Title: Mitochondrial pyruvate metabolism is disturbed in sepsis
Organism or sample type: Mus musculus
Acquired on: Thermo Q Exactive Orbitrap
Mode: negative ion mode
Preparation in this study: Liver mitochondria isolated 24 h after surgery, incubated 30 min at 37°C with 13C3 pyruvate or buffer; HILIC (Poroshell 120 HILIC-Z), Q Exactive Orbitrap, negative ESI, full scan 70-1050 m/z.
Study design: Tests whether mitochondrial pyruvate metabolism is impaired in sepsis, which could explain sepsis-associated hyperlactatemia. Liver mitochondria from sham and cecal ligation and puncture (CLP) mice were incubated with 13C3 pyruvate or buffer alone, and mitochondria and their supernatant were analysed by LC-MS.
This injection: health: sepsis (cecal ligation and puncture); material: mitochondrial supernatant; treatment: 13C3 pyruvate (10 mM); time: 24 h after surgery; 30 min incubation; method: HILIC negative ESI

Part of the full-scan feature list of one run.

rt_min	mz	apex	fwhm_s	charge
23.11	385.269	3.9e5	19	-
23.11	485.286	3.6e5	20	-
23.11	450.234	3.5e5	17	-
23.12	471.307	4.6e5	21	-
23.12	326.068	3.9e5	14	-
23.12	401.264	3.8e5	20	-
23.12	342.154	3.6e5	81	-
23.13	475.278	1.0e6	11	1
23.13	512.334	6.0e5	11	-
23.14	453.296	9.3e6	12	1
23.14	436.218	3.3e6	18	1
23.14	228.151	2.9e6	15	-
23.14	284.102	3.7e5	56	-
23.14	201.132	3.6e5	28	-
23.14	336.147	3.1e5	14	-
23.15	308.146	2.1e6	16	-
23.15	298.164	1.6e6	64	-
23.15	481.291	1.3e6	15	-
23.15	525.354	1.2e6	17	1
23.16	239.148	5.8e5	52	-
23.16	310.125	3.9e5	20	-
23.16	555.329	3.7e5	15	-
23.17	226.180	6.5e5	18	-
23.17	194.082	5.5e5	129	-
23.17	388.196	4.0e5	26	-
23.18	286.128	8.9e5	114	-
23.18	169.123	7.2e5	21	-
23.19	99.009	8.9e5	10	-
23.19	450.296	5.9e5	13	-
23.19	309.150	3.9e5	13	-
23.19	355.222	3.1e5	26	-
23.19	580.433	6.6e5	14	1
23.19	493.327	5.0e5	20	-
23.19	226.155	3.8e5	20	-
23.19	229.151	3.5e5	14	-
23.20	260.149	1.0e7	19	1
23.20	223.145	5.2e6	19	1
23.20	507.344	2.1e6	15	-
23.20	226.150	2.0e6	7	-
23.20	165.056	6.1e5	16	-
